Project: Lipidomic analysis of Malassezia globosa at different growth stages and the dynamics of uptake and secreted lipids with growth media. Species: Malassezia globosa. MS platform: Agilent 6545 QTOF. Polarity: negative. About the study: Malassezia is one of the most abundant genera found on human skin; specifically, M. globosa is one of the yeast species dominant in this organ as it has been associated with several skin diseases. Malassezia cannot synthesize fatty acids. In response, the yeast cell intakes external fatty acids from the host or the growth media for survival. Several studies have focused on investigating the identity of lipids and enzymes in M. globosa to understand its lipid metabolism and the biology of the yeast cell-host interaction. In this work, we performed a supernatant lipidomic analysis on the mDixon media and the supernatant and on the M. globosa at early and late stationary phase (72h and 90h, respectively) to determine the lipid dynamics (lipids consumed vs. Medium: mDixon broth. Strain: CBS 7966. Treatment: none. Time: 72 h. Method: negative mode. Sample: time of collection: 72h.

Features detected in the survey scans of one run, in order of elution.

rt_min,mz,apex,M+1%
7.43,244.029,8.3e2,-
7.43,104.997,1.2e3,-
7.43,516.325,9.8e2,-
7.44,168.836,1.5e3,-
7.44,201.022,1.4e3,-
7.44,186.007,1.1e3,-
7.44,112.007,1.0e3,-
7.45,233.009,1.8e3,-
7.45,170.833,1.7e3,-
7.45,231.012,9.8e2,-
7.46,175.021,1.4e3,-
7.46,128.998,8.3e2,-
7.46,136.862,1.5e3,-
7.47,125.899,1.4e3,-
7.48,232.012,1.6e3,-
7.48,116.026,8.5e2,-
7.48,248.025,1.5e3,-
7.48,173.010,9.2e2,-
7.49,247.025,1.4e3,-
7.49,160.010,9.1e2,-
7.49,141.020,8.3e2,-
7.50,104.997,1.3e3,-
7.50,689.537,1.5e3,50
7.50,189.022,8.3e2,-
7.52,116.025,1.4e3,-
7.53,461.329,1.0e3,-
7.53,681.159,8.5e2,-
7.53,315.077,1.6e3,-
7.53,327.255,1.3e3,-
7.54,415.271,1.6e3,-
7.54,452.330,1.1e3,-
7.54,337.207,1.1e3,-
7.54,565.380,1.1e3,-
7.54,313.218,1.1e3,-
7.54,468.265,1.1e3,-
7.54,473.309,1.1e3,-
7.54,443.303,1.0e3,-
7.54,424.299,9.6e2,-
7.54,635.150,9.0e2,-
7.54,429.268,9.0e2,-
7.54,465.343,8.8e2,-
7.54,409.280,1.7e3,34
7.54,421.228,1.7e3,-
7.54,299.027,1.3e3,-
7.54,412.258,1.2e3,-
7.54,635.509,1.0e3,-
7.54,381.175,9.8e2,-
7.54,236.106,9.1e2,-
7.54,649.506,8.8e2,-
7.54,415.325,8.7e2,-
7.54,309.175,8.7e2,-
7.54,676.521,8.6e2,-
7.54,449.310,8.4e2,-
7.54,221.155,8.3e2,-
7.55,413.254,1.9e3,-
7.55,297.154,1.5e3,-
7.55,669.581,1.3e3,-
7.55,489.279,1.2e3,-
7.55,297.048,1.1e3,-
7.55,218.929,1.1e3,-
7.55,463.328,1.1e3,-
7.55,439.274,9.8e2,-
7.55,677.518,9.3e2,-
7.55,481.333,9.2e2,-
7.55,381.232,9.0e2,-
7.55,105.017,1.6e3,-
7.55,149.009,1.4e3,-
7.55,349.237,1.3e3,39
7.55,395.263,1.3e3,-
7.55,461.332,8.9e2,-
7.56,410.329,1.7e3,-
7.56,457.301,1.6e3,-
7.56,451.294,1.6e3,-
7.56,416.326,9.5e2,-
7.56,805.986,8.7e2,-
7.57,484.277,1.7e3,-
7.57,109.041,1.4e3,-
7.57,456.264,1.1e3,-
7.59,469.264,1.4e3,-
7.59,148.008,9.4e2,-
7.61,177.017,1.0e3,-
7.61,231.014,9.9e2,-
7.62,217.035,1.0e3,-
7.62,160.011,8.7e2,-
7.62,221.025,8.5e2,-
7.63,232.013,1.6e3,-
7.63,206.014,1.0e3,-
7.64,219.029,1.5e3,-
7.64,104.997,1.2e3,-
7.66,172.831,1.6e3,-
7.66,220.028,9.9e2,-
7.67,182.988,1.7e3,-
7.68,125.899,1.5e3,-
7.69,221.023,1.0e3,-
7.70,441.264,8.9e2,-
7.71,485.276,8.4e2,-
7.74,339.327,9.6e2,-
7.74,193.011,8.9e2,-
7.74,457.262,8.3e2,-
7.75,234.026,1.4e3,-
